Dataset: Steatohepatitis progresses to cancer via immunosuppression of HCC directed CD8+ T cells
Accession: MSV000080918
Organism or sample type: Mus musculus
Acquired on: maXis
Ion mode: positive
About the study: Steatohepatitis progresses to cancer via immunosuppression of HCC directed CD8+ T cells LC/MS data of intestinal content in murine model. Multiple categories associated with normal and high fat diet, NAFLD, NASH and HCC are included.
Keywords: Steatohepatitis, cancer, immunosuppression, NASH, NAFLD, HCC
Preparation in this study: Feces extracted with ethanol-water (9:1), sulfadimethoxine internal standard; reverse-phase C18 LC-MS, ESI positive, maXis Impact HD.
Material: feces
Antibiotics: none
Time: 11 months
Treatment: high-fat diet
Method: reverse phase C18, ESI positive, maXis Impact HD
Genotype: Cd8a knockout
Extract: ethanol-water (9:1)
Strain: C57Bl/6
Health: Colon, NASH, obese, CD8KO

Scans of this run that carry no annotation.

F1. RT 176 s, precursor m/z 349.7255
86.0991 67
120.0822 33
147.1127 32
156.1015 33
183.1194 23
191.1245 31
201.1231 100
295.1664 24
348.1561 31
348.1923 26

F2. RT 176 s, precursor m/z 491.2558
86.0987 100
110.0743 39
223.1536 48
233.1287 40
247.1090 31
263.1407 54
488.2417 31
488.3208 29
489.2566 60
491.2571 73

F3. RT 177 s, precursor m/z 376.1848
116.0729 10
172.1182 17
212.1034 8
213.1611 9
217.1390 13
233.1231 9
243.1322 14
245.1308 7
279.1248 16
376.1837 100

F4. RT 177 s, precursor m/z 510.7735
86.0986 20
129.1049 19
147.1137 18
159.1122 18
187.1054 41
213.1243 58
215.1375 50
508.2240 20
508.2777 17
510.7746 100

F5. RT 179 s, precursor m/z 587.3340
158.0934 38
173.0992 36
199.1092 40
201.1250 64
217.1178 98
261.1479 33
332.1844 34
566.2253 38
584.3232 38
585.3161 100

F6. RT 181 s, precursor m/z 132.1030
86.0981 100
88.0177 4
90.0537 5
113.9671 6
120.0277 9
122.0187 2
132.1019 74

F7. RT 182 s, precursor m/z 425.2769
86.0988 20
116.0726 14
120.0797 41
136.0747 13
169.1325 23
183.1506 30
211.1432 100
229.1589 19
310.2116 54
425.2787 67

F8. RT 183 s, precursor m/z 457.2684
86.0988 100
136.0767 40
200.1417 59
215.1385 38
228.1321 33
229.1549 68
237.1329 26
245.1869 27
263.1398 32
457.2648 40

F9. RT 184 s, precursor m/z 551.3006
86.0998 36
120.0847 41
129.1037 40
136.0778 38
183.1478 34
229.1087 32
548.2537 78
548.3298 32
549.2941 95
551.3024 100

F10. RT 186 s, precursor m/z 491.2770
86.0985 16
120.0828 19
145.0614 70
146.0639 12
201.1167 14
263.1361 18
357.2153 12
489.2304 13
489.2664 14
491.2739 100

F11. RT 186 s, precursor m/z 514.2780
120.0819 77
136.0753 16
147.1114 17
155.0812 18
158.0965 14
215.1373 23
229.1570 30
512.2643 36
512.3520 17
514.2800 100

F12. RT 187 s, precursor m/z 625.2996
120.0817 24
136.0771 37
187.1082 100
229.1565 68
274.1207 20
292.1272 23
411.2000 19
622.0344 17
622.2947 16
625.2991 80

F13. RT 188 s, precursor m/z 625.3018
136.0771 11
187.1072 63
217.1063 10
229.1551 40
235.1091 11
439.1970 17
565.8035 10
622.3141 11
623.3350 14
625.2996 100

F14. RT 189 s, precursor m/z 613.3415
129.1024 4
136.0778 5
214.1542 4
228.1342 4
242.1508 6
355.2304 9
359.1768 4
611.2879 6
611.3299 6
613.3408 100

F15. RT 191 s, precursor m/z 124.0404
78.0376 5
84.9589 5
117.9596 4
121.0374 5
124.0403 100

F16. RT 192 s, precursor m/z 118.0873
83.0556 11
100.0751 6
103.0560 6
118.0864 100

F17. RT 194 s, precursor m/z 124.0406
80.0537 3
82.0055 4
84.9566 3
107.0001 7
113.9635 4
117.9569 5
124.0401 100

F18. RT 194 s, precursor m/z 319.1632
86.0987 17
133.0324 14
196.0930 16
215.1389 11
246.1373 15
301.1317 14
301.1537 11
304.1491 13
311.6667 17
319.1656 100

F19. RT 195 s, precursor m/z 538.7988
86.0990 18
136.0771 22
185.1637 20
213.1221 22
213.1615 26
303.1704 16
432.7222 100
433.2242 45
433.7231 16
538.8001 24

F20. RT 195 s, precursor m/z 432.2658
86.0977 84
116.0730 54
120.0821 53
129.1088 32
130.0627 34
187.1082 33
199.1809 37
302.1534 32
429.7420 53
432.2611 100

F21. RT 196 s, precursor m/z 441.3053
86.0996 36
116.0718 42
211.1468 49
213.1597 50
229.1522 75
231.1690 38
326.2470 52
387.2468 51
439.2941 100
441.2999 79

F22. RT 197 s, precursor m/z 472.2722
84.0457 33
86.0989 100
120.0830 28
130.0480 43
136.0768 74
171.1120 29
212.1120 27
215.1351 58
229.1550 54
356.2263 36

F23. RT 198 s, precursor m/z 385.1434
116.0712 19
120.0814 4
124.0769 13
126.0559 5
180.1018 99
181.1048 10
245.1283 6
260.1263 5
303.1694 100
304.1716 15

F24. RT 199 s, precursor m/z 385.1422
86.0987 7
116.0728 23
120.0821 18
124.0753 6
126.0563 8
180.1027 76
181.1044 13
273.1208 7
303.1699 100
304.1719 15

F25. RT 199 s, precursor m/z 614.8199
86.0975 100
200.1059 54
215.1395 47
253.0944 56
303.1787 46
570.2935 61
570.7997 54
611.3365 51
612.8005 53
613.2640 53

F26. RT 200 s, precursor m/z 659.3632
86.0976 31
131.1184 27
171.0751 14
201.1235 14
229.1543 17
242.1522 35
305.1353 13
656.3350 15
657.3655 31
659.3627 100

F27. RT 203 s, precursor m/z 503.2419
86.0976 30
120.0846 22
136.0778 22
159.0924 37
173.1276 35
201.1238 48
307.1821 24
467.2297 34
485.2265 33
503.2408 100

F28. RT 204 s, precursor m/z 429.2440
86.0983 61
120.0799 38
136.0747 56
173.1285 100
201.1168 31
213.0897 34
263.1411 30
266.1074 31
303.1704 41
427.2091 55

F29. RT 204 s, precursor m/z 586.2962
86.0986 34
187.0696 18
215.1441 20
246.1116 26
303.1167 21
305.1364 83
306.1350 31
349.1815 19
583.2803 21
586.3007 100

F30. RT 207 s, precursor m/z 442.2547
86.0987 26
116.0724 39
200.1277 13
211.1459 14
215.1393 48
228.1236 51
327.1922 100
328.1963 15
440.2985 12
442.2589 15
